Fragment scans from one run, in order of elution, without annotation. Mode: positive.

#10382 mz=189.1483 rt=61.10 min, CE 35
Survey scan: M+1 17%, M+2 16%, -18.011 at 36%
Very strong (> 60 %): m/z 171.0944
Medium (5–25 %): m/z 125.0573,141.0530,143.0721,152.8884,165.9344,172.0207
Weak (≤ 5 %): m/z 128.9547,161.0799

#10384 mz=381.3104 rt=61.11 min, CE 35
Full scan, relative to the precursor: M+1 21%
Very strong (> 60 %): m/z 364.3313
Medium (5–25 %): m/z 363.3442
Weak (≤ 5 %): m/z 346.3540,347.4034

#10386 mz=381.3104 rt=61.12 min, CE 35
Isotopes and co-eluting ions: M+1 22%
Very strong (> 60 %): m/z 363.3273
Weak (≤ 5 %): m/z 346.3527

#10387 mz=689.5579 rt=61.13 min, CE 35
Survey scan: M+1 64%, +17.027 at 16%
Very strong (> 60 %): m/z 586.4151,596.7320,672.3614
Strong (25–60 %): m/z 429.8839,529.4880
Medium (5–25 %): m/z 306.8808,560.9758,644.2800,667.4733,668.4895

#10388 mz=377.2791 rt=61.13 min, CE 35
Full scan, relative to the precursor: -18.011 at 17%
Very strong (> 60 %): m/z 359.2355
Medium (5–25 %): m/z 341.3966
Weak (≤ 5 %): m/z 256.2772,276.9277,328.0692,331.2314,346.9296,357.0627,365.1649

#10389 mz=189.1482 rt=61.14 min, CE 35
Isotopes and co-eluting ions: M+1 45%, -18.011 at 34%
Very strong (> 60 %): m/z 171.0274
Medium (5–25 %): m/z 142.9850,161.0245,172.1781
Weak (≤ 5 %): m/z 100.0688,119.1518,131.0481,145.0533,153.1085,174.0418

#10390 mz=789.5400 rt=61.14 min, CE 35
Very strong (> 60 %): m/z 604.6540
Strong (25–60 %): m/z 603.5164,611.7572,776.0854
Medium (5–25 %): m/z 382.1326,444.3052,529.3215,641.2421,750.8831,780.2342

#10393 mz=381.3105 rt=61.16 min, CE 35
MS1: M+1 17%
Very strong (> 60 %): m/z 363.3105
Weak (≤ 5 %): m/z 346.3667

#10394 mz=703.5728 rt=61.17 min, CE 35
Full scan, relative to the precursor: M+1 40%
Very strong (> 60 %): m/z 687.4274
Strong (25–60 %): m/z 669.1799,686.5272
Medium (5–25 %): m/z 522.3093,529.4144,558.3011,566.1850,625.6324,643.2858,690.0098

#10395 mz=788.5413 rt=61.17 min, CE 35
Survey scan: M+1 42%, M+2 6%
Very strong (> 60 %): m/z 604.5368
Strong (25–60 %): m/z 603.4927
Medium (5–25 %): m/z 261.8285,691.4048,700.1355,718.8499,726.8521,736.3572,755.6874,771.7620

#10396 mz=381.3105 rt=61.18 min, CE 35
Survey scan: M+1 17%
Very strong (> 60 %): m/z 365.3365
Medium (5–25 %): m/z 348.2780
Weak (≤ 5 %): m/z 363.8293

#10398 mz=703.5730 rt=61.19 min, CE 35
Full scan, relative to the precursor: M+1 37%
Very strong (> 60 %): m/z 685.5743
Medium (5–25 %): m/z 364.4116,605.2198,626.1160,657.5240,687.0317
Weak (≤ 5 %): m/z 398.8938,446.9216,676.7570,684.4470

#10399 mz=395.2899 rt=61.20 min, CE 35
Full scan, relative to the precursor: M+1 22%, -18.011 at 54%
Very strong (> 60 %): m/z 377.2831
Medium (5–25 %): m/z 359.2116
Weak (≤ 5 %): m/z 360.1714

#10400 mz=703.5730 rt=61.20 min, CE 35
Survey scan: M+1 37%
Very strong (> 60 %): m/z 687.8057
Strong (25–60 %): m/z 669.5757,686.5805
Medium (5–25 %): m/z 282.9619,337.0447,351.2332,373.0139,543.7053,560.5411,657.4956

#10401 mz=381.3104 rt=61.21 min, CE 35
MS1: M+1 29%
Very strong (> 60 %): m/z 365.3515
Strong (25–60 %): m/z 366.4146
Medium (5–25 %): m/z 348.3908,364.3233
Weak (≤ 5 %): m/z 267.1498

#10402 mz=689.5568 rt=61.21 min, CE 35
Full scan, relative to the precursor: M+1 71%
Very strong (> 60 %): m/z 664.5073,671.3683
Strong (25–60 %): m/z 527.3464
Medium (5–25 %): m/z 516.9692,545.6057,598.7525,646.8698,672.3572,673.4448,676.3716

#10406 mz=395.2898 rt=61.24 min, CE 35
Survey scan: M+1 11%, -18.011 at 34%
Very strong (> 60 %): m/z 377.2379
Weak (≤ 5 %): m/z 335.2399,359.3179,360.2072

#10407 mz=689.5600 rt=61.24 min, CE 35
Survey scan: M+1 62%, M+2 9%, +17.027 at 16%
Very strong (> 60 %): m/z 671.5252
Strong (25–60 %): m/z 369.3397,425.3831,509.2872,527.3522,599.5104,628.9887,652.7849,657.4229,664.7734

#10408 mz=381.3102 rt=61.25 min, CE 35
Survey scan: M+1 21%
Very strong (> 60 %): m/z 365.3863
Strong (25–60 %): m/z 366.4433
Medium (5–25 %): m/z 364.6518
Weak (≤ 5 %): m/z 267.2036,295.1771,347.2720

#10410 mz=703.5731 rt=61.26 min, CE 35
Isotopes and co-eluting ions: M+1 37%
Very strong (> 60 %): m/z 685.5663,686.5040
Strong (25–60 %): m/z 663.7743
Medium (5–25 %): m/z 541.3714,586.0855,627.4409,666.1635,668.6754,679.0814,694.4810

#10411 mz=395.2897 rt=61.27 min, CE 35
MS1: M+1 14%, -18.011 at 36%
Very strong (> 60 %): m/z 377.2691
Weak (≤ 5 %): m/z 359.2816

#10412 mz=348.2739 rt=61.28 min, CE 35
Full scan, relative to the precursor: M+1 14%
Very strong (> 60 %): m/z 172.9609
Strong (25–60 %): m/z 212.8371,295.1900,330.3227
Medium (5–25 %): m/z 155.0625,298.9587,312.7275,313.3352,320.3471,331.3850

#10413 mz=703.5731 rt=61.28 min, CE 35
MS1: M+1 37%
Very strong (> 60 %): m/z 669.3253,686.5595,687.4680
Strong (25–60 %): m/z 651.2518,661.0441
Medium (5–25 %): m/z 349.2988,375.1807,491.1656,620.3229,688.2807

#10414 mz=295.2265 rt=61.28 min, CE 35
Very strong (> 60 %): m/z 277.2083
Weak (≤ 5 %): m/z 171.0119,241.2604,259.1223

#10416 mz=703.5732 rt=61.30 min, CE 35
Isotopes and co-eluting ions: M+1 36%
Very strong (> 60 %): m/z 685.5372
Strong (25–60 %): m/z 686.5641
Medium (5–25 %): m/z 226.8944,339.8742,373.7227,591.5596,619.6649,644.2908,669.2898,677.3331

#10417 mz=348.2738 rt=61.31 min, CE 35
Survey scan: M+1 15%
Very strong (> 60 %): m/z 172.9335
Strong (25–60 %): m/z 295.1729,313.1787,330.2784
Medium (5–25 %): m/z 154.9246,212.9133,259.2701,331.3589
Weak (≤ 5 %): m/z 299.0160,305.3347

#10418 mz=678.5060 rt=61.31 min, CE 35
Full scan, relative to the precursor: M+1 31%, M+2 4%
Very strong (> 60 %): m/z 603.4935,664.2243
Strong (25–60 %): m/z 402.8776,424.9643,660.2720
Medium (5–25 %): m/z 450.3101,454.7686,600.0190

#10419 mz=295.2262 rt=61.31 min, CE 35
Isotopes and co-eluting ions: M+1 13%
Very strong (> 60 %): m/z 277.1946
Weak (≤ 5 %): m/z 259.2852

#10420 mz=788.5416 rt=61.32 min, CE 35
Very strong (> 60 %): m/z 603.5746
Medium (5–25 %): m/z 595.3541,634.2822,761.8591
Weak (≤ 5 %): m/z 486.1699,626.1966,669.5568,734.7696,752.2028,770.2863

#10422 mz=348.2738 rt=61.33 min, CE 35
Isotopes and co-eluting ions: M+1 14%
Very strong (> 60 %): m/z 172.8486,313.0028
Strong (25–60 %): m/z 295.2052
Medium (5–25 %): m/z 154.9386,212.9726,330.0713,330.8687
Weak (≤ 5 %): m/z 277.2377,299.2294

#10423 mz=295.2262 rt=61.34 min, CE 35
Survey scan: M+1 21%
Very strong (> 60 %): m/z 277.2990
Weak (≤ 5 %): m/z 171.0434,241.1870,259.2441

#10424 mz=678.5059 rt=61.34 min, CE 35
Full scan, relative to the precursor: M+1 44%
Very strong (> 60 %): m/z 659.7012
Strong (25–60 %): m/z 557.4935,625.2364,650.3895
Medium (5–25 %): m/z 462.9569,548.2269,572.6649,588.3985,660.5719,661.5504

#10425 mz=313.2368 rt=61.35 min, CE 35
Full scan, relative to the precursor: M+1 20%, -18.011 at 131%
Very strong (> 60 %): m/z 295.2123
Medium (5–25 %): m/z 277.2836
Weak (≤ 5 %): m/z 219.1797

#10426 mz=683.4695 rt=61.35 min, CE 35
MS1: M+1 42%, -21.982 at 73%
Very strong (> 60 %): m/z 353.2531
Medium (5–25 %): m/z 335.0593,539.3655,565.0433,623.3486,647.2739,662.6562,664.9252,665.6020,674.1006

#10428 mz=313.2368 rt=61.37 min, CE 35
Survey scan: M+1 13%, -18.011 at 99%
Very strong (> 60 %): m/z 295.2574
Medium (5–25 %): m/z 277.2197

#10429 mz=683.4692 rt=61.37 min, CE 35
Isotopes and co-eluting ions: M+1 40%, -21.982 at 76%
Very strong (> 60 %): m/z 353.3262
Medium (5–25 %): m/z 317.3864,335.2410,565.2908,569.4906,647.1227,656.6967,664.7454,665.5119,671.8672

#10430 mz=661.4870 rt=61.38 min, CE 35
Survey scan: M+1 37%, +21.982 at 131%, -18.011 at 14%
Very strong (> 60 %): m/z 361.2524,607.5913,625.0406,643.5432,646.9393
Strong (25–60 %): m/z 369.3744,444.9203,472.1505,594.9190,605.1891

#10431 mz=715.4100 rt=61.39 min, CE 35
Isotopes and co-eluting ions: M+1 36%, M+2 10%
Very strong (> 60 %): m/z 385.2861
Strong (25–60 %): m/z 267.1197,384.6821
Medium (5–25 %): m/z 227.0744,349.3045,367.2988,557.0579,696.0856,697.2787
Weak (≤ 5 %): m/z 679.3428

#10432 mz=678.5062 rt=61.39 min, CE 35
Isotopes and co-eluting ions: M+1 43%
Very strong (> 60 %): m/z 593.1270,650.0242,660.4382
Strong (25–60 %): m/z 459.5338,515.6918,551.4313,659.7695,663.8188
Medium (5–25 %): m/z 492.8682,585.9391

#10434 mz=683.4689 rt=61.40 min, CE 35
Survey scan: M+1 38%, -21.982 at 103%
Very strong (> 60 %): m/z 353.3002
Strong (25–60 %): m/z 665.3193
Medium (5–25 %): m/z 235.2495,335.3539,565.3734,619.4025,647.3897,654.0211
Weak (≤ 5 %): m/z 316.9103,624.4337

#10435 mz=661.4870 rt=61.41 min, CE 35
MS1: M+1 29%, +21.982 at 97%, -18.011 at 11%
Very strong (> 60 %): m/z 597.6401,639.7161
Strong (25–60 %): m/z 415.1777,471.4922,534.1148
Medium (5–25 %): m/z 551.7719,643.6395

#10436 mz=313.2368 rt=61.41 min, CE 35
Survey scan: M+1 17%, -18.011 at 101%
Very strong (> 60 %): m/z 295.1544
Medium (5–25 %): m/z 277.3232

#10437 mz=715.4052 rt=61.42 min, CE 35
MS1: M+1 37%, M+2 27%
Very strong (> 60 %): m/z 385.0493
Strong (25–60 %): m/z 267.0881
Medium (5–25 %): m/z 349.1892,367.1093,557.0836,679.3300,697.4020
Weak (≤ 5 %): m/z 227.1242,596.2125,696.3664

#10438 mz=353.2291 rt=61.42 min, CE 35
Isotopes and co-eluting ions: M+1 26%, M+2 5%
Very strong (> 60 %): m/z 335.2905
Medium (5–25 %): m/z 194.9516,235.0560,253.1832,317.2646,334.2927,341.0518
Weak (≤ 5 %): m/z 193.2440,311.9728,336.0980

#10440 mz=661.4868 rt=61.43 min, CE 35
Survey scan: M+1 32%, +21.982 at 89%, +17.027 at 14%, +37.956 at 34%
Very strong (> 60 %): m/z 322.9843,566.1614,624.9940
Strong (25–60 %): m/z 545.4476,619.2905
Medium (5–25 %): m/z 229.0645,601.3209

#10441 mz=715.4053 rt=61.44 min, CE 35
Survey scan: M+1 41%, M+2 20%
Very strong (> 60 %): m/z 385.0563
Strong (25–60 %): m/z 267.1464,349.2520
Medium (5–25 %): m/z 227.1614,367.1989,596.7366,697.1741
Weak (≤ 5 %): m/z 556.2779,557.0593,678.6236

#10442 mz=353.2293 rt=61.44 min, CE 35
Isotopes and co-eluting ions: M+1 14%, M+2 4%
Very strong (> 60 %): m/z 335.2368
Strong (25–60 %): m/z 195.1116
Medium (5–25 %): m/z 235.2600,317.1967,343.7610
Weak (≤ 5 %): m/z 159.0733,253.1845,264.2412,268.8033,321.1852

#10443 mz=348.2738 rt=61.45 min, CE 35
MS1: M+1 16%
Very strong (> 60 %): m/z 172.8394,173.7956,296.0962,314.2149,331.1727
Strong (25–60 %): m/z 155.0673,332.3572
Medium (5–25 %): m/z 155.9429,214.0326,317.3181

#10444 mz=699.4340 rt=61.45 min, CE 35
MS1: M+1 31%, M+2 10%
Very strong (> 60 %): m/z 369.2418
Medium (5–25 %): m/z 333.2041,681.4114
Weak (≤ 5 %): m/z 251.1735,351.3359

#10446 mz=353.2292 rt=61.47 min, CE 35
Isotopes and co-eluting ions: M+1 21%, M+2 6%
Very strong (> 60 %): m/z 194.9928,202.2443
Strong (25–60 %): m/z 235.2047,282.9857
Medium (5–25 %): m/z 207.0176,252.7368,255.0685,289.0127,334.4016,338.9669

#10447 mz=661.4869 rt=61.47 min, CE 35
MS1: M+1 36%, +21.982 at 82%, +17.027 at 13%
Very strong (> 60 %): m/z 608.7365
Strong (25–60 %): m/z 300.1929,406.9742
Medium (5–25 %): m/z 210.9258,282.2322,549.2011,565.8471,605.1384,610.1762,626.5995

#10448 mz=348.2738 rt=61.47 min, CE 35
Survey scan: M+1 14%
Very strong (> 60 %): m/z 172.8748,174.0038,296.1538,314.2196
Strong (25–60 %): m/z 155.0159,331.2108
Medium (5–25 %): m/z 155.8861,212.7873,213.8918,332.3466

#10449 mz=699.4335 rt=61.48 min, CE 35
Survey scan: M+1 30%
Very strong (> 60 %): m/z 369.2581
Medium (5–25 %): m/z 333.3091,681.2778
Weak (≤ 5 %): m/z 211.1442,251.1945,351.2336,386.3963,663.2812

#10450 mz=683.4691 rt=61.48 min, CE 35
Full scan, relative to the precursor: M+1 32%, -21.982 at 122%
Very strong (> 60 %): m/z 353.2010
Strong (25–60 %): m/z 354.2678
Medium (5–25 %): m/z 317.3185,335.2916,336.2673,525.0068,548.4636,565.0505,648.3713,665.6457

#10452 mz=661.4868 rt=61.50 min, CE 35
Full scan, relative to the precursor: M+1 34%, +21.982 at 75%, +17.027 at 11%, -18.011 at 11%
Very strong (> 60 %): m/z 595.3405,605.2505
Strong (25–60 %): m/z 399.0370,473.4315,560.3912,628.7565,644.7021
Medium (5–25 %): m/z 249.1089,289.8539,478.9806

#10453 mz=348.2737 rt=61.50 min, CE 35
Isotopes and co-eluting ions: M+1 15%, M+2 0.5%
Very strong (> 60 %): m/z 172.8262,173.8855,314.0732
Strong (25–60 %): m/z 296.1647,331.1029
Medium (5–25 %): m/z 154.9829,212.8540,213.9338,313.2144,332.3266

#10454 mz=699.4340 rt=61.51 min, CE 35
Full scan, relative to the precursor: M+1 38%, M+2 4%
Very strong (> 60 %): m/z 369.2425
Medium (5–25 %): m/z 333.2862,351.1604,681.4623
Weak (≤ 5 %): m/z 251.2446,663.4653

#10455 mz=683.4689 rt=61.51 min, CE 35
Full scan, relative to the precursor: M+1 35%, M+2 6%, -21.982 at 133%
Very strong (> 60 %): m/z 353.2110
Strong (25–60 %): m/z 354.3228
Medium (5–25 %): m/z 317.2950,318.3832,335.2816,565.2314,566.5030,647.3814,665.3589,666.3184

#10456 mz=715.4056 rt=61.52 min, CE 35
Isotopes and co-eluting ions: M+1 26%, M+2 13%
Very strong (> 60 %): m/z 385.1050
Strong (25–60 %): m/z 267.0345
Medium (5–25 %): m/z 227.1227,349.2365,350.2704,367.1384,386.2041,697.2747
Weak (≤ 5 %): m/z 368.1705,597.0027

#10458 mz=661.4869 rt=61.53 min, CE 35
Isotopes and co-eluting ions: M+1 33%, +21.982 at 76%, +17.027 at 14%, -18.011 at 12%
Very strong (> 60 %): m/z 644.4359
Strong (25–60 %): m/z 311.0203,563.6070,612.4311,614.3878,626.2411
Medium (5–25 %): m/z 365.1809,473.6658,600.4587,635.8924

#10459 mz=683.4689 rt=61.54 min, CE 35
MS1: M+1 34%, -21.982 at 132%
Very strong (> 60 %): m/z 353.2385,354.2566
Strong (25–60 %): m/z 317.2784,665.4847,666.3588
Medium (5–25 %): m/z 335.1900,336.3532,525.6077,626.2657,648.2452

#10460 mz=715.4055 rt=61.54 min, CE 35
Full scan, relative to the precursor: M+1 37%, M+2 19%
Very strong (> 60 %): m/z 385.0968
Strong (25–60 %): m/z 267.1469,386.2252
Medium (5–25 %): m/z 227.0218,349.2119,367.1311,368.2235,697.1672,698.3152
Weak (≤ 5 %): m/z 268.0728

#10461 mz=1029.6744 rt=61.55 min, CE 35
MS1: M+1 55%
Very strong (> 60 %): m/z 432.1861,495.5599,924.5415,954.9335
Strong (25–60 %): m/z 571.2559,679.6254,698.0436,874.8785,969.4105,984.0303

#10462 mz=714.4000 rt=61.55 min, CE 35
Very strong (> 60 %): m/z 383.0802,384.1407,557.0665,595.9695,696.2923
Strong (25–60 %): m/z 556.0381,560.2462,578.1465,677.9235,678.5464

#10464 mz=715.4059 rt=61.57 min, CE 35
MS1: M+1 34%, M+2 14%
Very strong (> 60 %): m/z 385.1022
Strong (25–60 %): m/z 267.0646,386.2117
Medium (5–25 %): m/z 226.9818,349.1815,350.1727,367.1564
Weak (≤ 5 %): m/z 268.1613,597.2135,698.3288

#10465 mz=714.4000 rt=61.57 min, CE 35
Very strong (> 60 %): m/z 383.1082,384.1631,557.1172,696.2122
Strong (25–60 %): m/z 556.2015,578.1724,596.2081,660.3652,678.2785
Medium (5–25 %): m/z 385.2328

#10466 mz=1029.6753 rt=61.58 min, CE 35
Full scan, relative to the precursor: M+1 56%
Very strong (> 60 %): m/z 440.1066,839.8158,847.6416,958.5973,1008.4980,1011.2285
Strong (25–60 %): m/z 723.0907,821.4438,916.4785,967.7046

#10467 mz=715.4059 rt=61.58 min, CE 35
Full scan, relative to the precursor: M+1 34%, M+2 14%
Very strong (> 60 %): m/z 387.1232
Strong (25–60 %): m/z 385.1136,386.1285
Medium (5–25 %): m/z 267.1327,268.0846,349.2139,350.2448,367.1882,369.3016,699.2855

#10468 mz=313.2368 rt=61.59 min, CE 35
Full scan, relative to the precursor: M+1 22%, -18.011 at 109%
Very strong (> 60 %): m/z 296.2014
Medium (5–25 %): m/z 278.2131,297.0305
Weak (≤ 5 %): m/z 264.9687,268.1549,283.0955

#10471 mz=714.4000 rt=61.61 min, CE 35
Very strong (> 60 %): m/z 383.0800,556.0402,557.0216,596.1534,696.3808
Strong (25–60 %): m/z 347.2250,384.1670,560.3283,578.2406,678.2479

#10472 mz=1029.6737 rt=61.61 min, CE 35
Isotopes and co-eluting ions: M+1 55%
Very strong (> 60 %): m/z 1002.1968
Strong (25–60 %): m/z 534.2288,805.6119,1008.3329
Medium (5–25 %): m/z 770.4766,1013.6752

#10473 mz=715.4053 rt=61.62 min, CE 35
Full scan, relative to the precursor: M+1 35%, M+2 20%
Very strong (> 60 %): m/z 386.1318,387.2720
Strong (25–60 %): m/z 385.0425
Medium (5–25 %): m/z 267.0347,268.1238,350.3127,367.1100,368.1257,369.2859,698.3292

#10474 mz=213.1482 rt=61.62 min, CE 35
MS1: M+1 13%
Very strong (> 60 %): m/z 195.0915
Weak (≤ 5 %): m/z 177.0837

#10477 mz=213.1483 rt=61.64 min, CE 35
Very strong (> 60 %): m/z 195.0584

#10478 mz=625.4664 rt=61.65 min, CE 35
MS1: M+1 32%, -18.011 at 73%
Very strong (> 60 %): m/z 607.4201
Strong (25–60 %): m/z 589.3780
Medium (5–25 %): m/z 295.2376,435.2997,537.3519,571.7117
Weak (≤ 5 %): m/z 287.2350,319.2211,475.4242,587.1813

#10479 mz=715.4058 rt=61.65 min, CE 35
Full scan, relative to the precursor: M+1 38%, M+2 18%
Very strong (> 60 %): m/z 387.1694
Strong (25–60 %): m/z 385.1439,386.2211
Medium (5–25 %): m/z 267.0738,268.0366,367.1340,368.0453,369.0669,698.3847,699.2040

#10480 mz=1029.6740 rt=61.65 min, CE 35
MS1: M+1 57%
Very strong (> 60 %): m/z 925.8860,1021.2351

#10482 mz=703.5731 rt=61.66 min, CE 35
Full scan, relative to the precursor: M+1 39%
Very strong (> 60 %): m/z 685.6598
Strong (25–60 %): m/z 373.3853,524.5026
Medium (5–25 %): m/z 232.0909,274.2730,422.0090,447.1449,553.4853,659.3707,664.4618

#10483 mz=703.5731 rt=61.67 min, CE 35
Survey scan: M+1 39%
Very strong (> 60 %): m/z 370.8545,479.1937,686.3604
Strong (25–60 %): m/z 546.4360,685.5264
Medium (5–25 %): m/z 382.2575

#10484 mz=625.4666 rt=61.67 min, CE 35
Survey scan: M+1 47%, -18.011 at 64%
Very strong (> 60 %): m/z 607.3516
Strong (25–60 %): m/z 589.4897
Medium (5–25 %): m/z 435.3042,493.3793,571.5099
Weak (≤ 5 %): m/z 295.2036,403.3666,475.4521,489.2674,507.4931

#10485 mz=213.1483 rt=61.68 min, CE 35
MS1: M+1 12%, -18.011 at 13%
Very strong (> 60 %): m/z 195.0503

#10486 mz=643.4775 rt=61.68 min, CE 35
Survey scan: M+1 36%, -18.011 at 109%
Very strong (> 60 %): m/z 589.3299,607.2087,625.3278
Strong (25–60 %): m/z 605.2793
Medium (5–25 %): m/z 513.8716,527.0989,547.6695,625.9844,626.7344,634.2713

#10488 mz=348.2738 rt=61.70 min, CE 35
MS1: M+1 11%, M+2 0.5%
Very strong (> 60 %): m/z 172.8927,212.8582
Strong (25–60 %): m/z 295.2099,313.1113
Medium (5–25 %): m/z 154.9553,195.0588,312.2388,330.2067

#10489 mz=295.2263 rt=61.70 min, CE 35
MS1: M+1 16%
Very strong (> 60 %): m/z 277.1721
Weak (≤ 5 %): m/z 259.2284

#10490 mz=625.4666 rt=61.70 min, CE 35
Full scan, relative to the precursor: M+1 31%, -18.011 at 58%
Very strong (> 60 %): m/z 607.3336
Strong (25–60 %): m/z 589.5024
Medium (5–25 %): m/z 295.1065,435.2593,477.3704,507.4255,571.4088,588.8937
Weak (≤ 5 %): m/z 489.3621,493.3463

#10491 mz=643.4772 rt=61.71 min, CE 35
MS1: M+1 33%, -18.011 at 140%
Very strong (> 60 %): m/z 625.2980
Strong (25–60 %): m/z 583.3954,605.3558,607.3195,620.7578
Medium (5–25 %): m/z 327.3270,417.3078,458.7299,513.1044,541.7590

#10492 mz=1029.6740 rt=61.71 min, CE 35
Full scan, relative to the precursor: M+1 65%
Very strong (> 60 %): m/z 712.4337
Strong (25–60 %): m/z 409.8805

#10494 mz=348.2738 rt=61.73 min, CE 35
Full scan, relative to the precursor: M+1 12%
Very strong (> 60 %): m/z 172.8595,212.7924
Strong (25–60 %): m/z 295.2547,313.1161
Medium (5–25 %): m/z 154.9456,195.1248,312.2147,330.2653
Weak (≤ 5 %): m/z 277.1673

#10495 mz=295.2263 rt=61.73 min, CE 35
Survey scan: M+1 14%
Very strong (> 60 %): m/z 277.1877
Weak (≤ 5 %): m/z 165.0511,259.3039

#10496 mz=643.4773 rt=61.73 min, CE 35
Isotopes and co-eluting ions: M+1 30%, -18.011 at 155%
Very strong (> 60 %): m/z 607.2553,625.2338
Strong (25–60 %): m/z 589.3408,605.3864
Medium (5–25 %): m/z 314.3710,319.2281,455.1553,597.7156,626.5381,634.0060

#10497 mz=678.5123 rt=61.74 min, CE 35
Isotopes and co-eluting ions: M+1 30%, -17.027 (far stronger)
Very strong (> 60 %): m/z 660.4214,666.3621
Strong (25–60 %): m/z 661.3997,669.6299
Medium (5–25 %): m/z 383.1403,489.3042,528.8644,634.4655,643.3832,659.3176

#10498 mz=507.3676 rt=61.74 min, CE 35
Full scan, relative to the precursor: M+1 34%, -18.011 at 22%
Very strong (> 60 %): m/z 489.3983
Medium (5–25 %): m/z 295.2433,435.4122,453.4269,471.4691
Weak (≤ 5 %): m/z 277.3168,325.3660,373.3693,391.4093,393.3516

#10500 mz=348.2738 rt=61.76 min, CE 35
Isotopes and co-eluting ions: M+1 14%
Very strong (> 60 %): m/z 212.8996
Strong (25–60 %): m/z 172.8531,295.1409,313.1477
Medium (5–25 %): m/z 154.9257,195.0574
Weak (≤ 5 %): m/z 330.1877

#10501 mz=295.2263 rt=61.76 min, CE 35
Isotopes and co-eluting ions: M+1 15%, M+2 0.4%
Very strong (> 60 %): m/z 277.1613
Weak (≤ 5 %): m/z 259.2942

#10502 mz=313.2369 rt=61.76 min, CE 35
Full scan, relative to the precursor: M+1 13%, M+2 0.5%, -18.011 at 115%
Very strong (> 60 %): m/z 295.1406
Medium (5–25 %): m/z 277.3835

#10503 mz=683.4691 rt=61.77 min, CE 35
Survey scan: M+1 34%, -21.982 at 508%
Very strong (> 60 %): m/z 353.2971
Strong (25–60 %): m/z 335.2784,565.3141,647.4340,665.3853
Medium (5–25 %): m/z 235.0986,317.3134,370.6919,629.4935
Weak (≤ 5 %): m/z 547.4191

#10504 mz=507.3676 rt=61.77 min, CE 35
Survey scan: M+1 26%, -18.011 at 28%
Very strong (> 60 %): m/z 489.3829
Strong (25–60 %): m/z 471.4911
Medium (5–25 %): m/z 295.2819,435.4397,453.4432
Weak (≤ 5 %): m/z 277.2627,325.2939,375.3776,391.2930,393.3764

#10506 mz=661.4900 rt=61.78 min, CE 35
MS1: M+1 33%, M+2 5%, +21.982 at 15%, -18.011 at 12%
Very strong (> 60 %): m/z 385.2871
Strong (25–60 %): m/z 393.0397,562.5560,594.7136,617.7393,643.5106
Medium (5–25 %): m/z 313.2493,431.0287,534.5814,543.3324

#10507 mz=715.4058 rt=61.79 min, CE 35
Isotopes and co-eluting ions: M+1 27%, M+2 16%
Very strong (> 60 %): m/z 385.0322
Strong (25–60 %): m/z 267.0449,367.1003,596.1041
Medium (5–25 %): m/z 349.2053,478.1439,578.1732,597.1015,696.2647,697.2703

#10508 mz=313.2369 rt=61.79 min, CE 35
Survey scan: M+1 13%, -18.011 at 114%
Very strong (> 60 %): m/z 295.1620
Weak (≤ 5 %): m/z 277.2363

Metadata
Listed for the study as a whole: food metagenome, blank sample
Instrument: LTQ-FT (Thermo Fisher Scientific)
Sample: food: Bread; organism: food metagenome
Data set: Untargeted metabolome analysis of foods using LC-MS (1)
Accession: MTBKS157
